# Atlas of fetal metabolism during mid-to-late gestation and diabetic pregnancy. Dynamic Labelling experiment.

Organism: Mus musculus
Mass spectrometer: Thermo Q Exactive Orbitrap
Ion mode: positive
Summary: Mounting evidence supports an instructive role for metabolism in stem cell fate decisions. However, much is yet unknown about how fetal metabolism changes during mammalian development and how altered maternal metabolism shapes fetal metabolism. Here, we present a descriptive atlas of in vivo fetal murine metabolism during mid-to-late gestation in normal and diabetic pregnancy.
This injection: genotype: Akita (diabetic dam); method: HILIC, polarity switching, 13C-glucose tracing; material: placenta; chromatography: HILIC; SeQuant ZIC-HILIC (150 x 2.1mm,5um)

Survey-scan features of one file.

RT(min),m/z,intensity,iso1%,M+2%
5.24,228.0058,8.1e3,-,-
5.24,168.0685,8.0e3,-,-
5.24,183.0429,7.6e3,-,-
5.24,180.0781,7.5e3,-,-
5.24,127.1115,7.0e3,-,-
5.24,139.0748,7.0e3,-,-
5.24,126.0216,6.6e3,-,-
5.24,340.8024,6.4e3,-,-
5.24,111.0918,6.3e3,-,-
5.24,97.0762,6.0e3,-,-
5.24,83.0859,5.9e3,-,-
5.24,94.0654,5.3e3,-,-
5.24,255.0899,5.2e3,-,-
5.24,112.0992,4.7e3,-,-
5.24,230.1129,4.1e3,-,-
5.30,243.9798,5.8e4,-,-
5.30,180.1013,3.2e4,-,-
5.30,198.9222,2.9e4,-,-
5.30,204.1331,2.5e4,-,-
5.30,192.1013,2.2e4,-,-
5.30,786.1615,1.8e4,-,-
5.30,122.0962,1.7e4,-,-
5.30,96.0808,1.7e4,-,-
5.30,205.0999,1.6e4,-,-
5.30,194.1170,1.5e4,-,-
5.30,514.6980,1.3e4,-,-
5.30,498.7235,1.2e4,-,-
5.30,302.1585,1.1e4,-,-
5.30,438.7217,1.0e4,-,-
5.30,318.7822,9.7e3,-,-
5.30,144.1380,9.3e3,-,-
5.30,560.7231,8.7e3,-,-
5.30,239.1478,7.1e3,-,-
5.30,590.6080,6.9e3,-,-
5.30,299.9459,6.4e3,-,-
5.30,652.6084,6.3e3,-,-
5.30,614.6535,6.3e3,-,-
5.30,538.6781,5.4e3,-,-
5.30,322.8308,4.6e3,-,-
5.35,436.7238,2.5e4,-,-
5.35,126.0659,2.4e4,-,-
5.35,176.8661,2.3e4,-,-
5.35,365.2055,2.0e4,-,-
5.35,376.7862,1.9e4,-,-
5.35,218.8653,1.9e4,-,-
5.35,552.6524,1.1e4,-,-
5.35,260.8567,8.0e3,-,-
5.35,164.8972,7.7e3,-,-
5.35,80.9542,7.4e3,-,-
5.35,508.6623,6.4e3,-,-
5.35,578.6957,5.3e3,-,-
5.35,636.6351,5.1e3,-,-
5.35,258.2782,5.1e3,-,-
5.35,460.7677,4.2e3,-,-
5.41,316.7842,6.3e4,-,-
5.41,370.7524,5.2e4,-,-
5.41,146.1171,4.8e4,-,-
5.41,354.7785,4.8e4,-,-
5.41,234.8389,3.5e4,-,-
5.41,104.1071,2.6e4,-,-
5.41,414.7420,2.5e4,-,-
5.41,372.7506,2.1e4,-,-
5.41,356.7765,1.9e4,-,-
5.41,452.6977,1.8e4,-,-
5.41,576.6973,1.2e4,-,-
5.41,454.6957,1.1e4,-,-
5.41,162.9049,1.1e4,-,-
5.41,416.7399,9.5e3,-,-
5.41,476.7417,7.6e3,-,-
5.41,400.7661,7.5e3,-,-
5.41,250.9343,7.1e3,-,-
5.41,476.7155,7.0e3,-,-
5.41,576.6334,5.9e3,-,-
5.41,197.1530,4.0e3,-,-
5.46,121.0316,7.8e4,-,-
5.46,180.8710,6.2e4,-,-
5.46,276.8305,3.7e4,-,-
5.46,190.1068,2.0e4,-,-
5.46,273.0473,2.0e4,-,-
5.46,260.1958,1.7e4,-,-
5.46,146.1648,1.4e4,-,-
5.46,278.8286,1.3e4,-,-
5.46,94.9267,1.1e4,-,-
5.46,200.1211,1.1e4,-,-
5.46,219.1737,9.3e3,-,-
5.46,279.0998,7.8e3,-,-
5.46,127.0751,7.4e3,-,-
5.46,140.9172,5.6e3,-,-
5.46,143.1063,5.6e3,-,-
5.46,112.1190,5.5e3,-,-
5.46,261.1797,5.5e3,-,-
5.46,137.0958,5.4e3,-,-
5.46,125.0595,4.9e3,-,-
5.46,122.0809,4.2e3,-,-
5.52,84.0811,7.1e4,-,-
5.52,196.0963,6.4e4,9,-
5.52,295.9476,4.0e4,-,-
5.52,100.1122,4.0e4,-,-
5.52,290.1586,3.8e4,-,-
5.52,198.1231,3.5e4,-,-
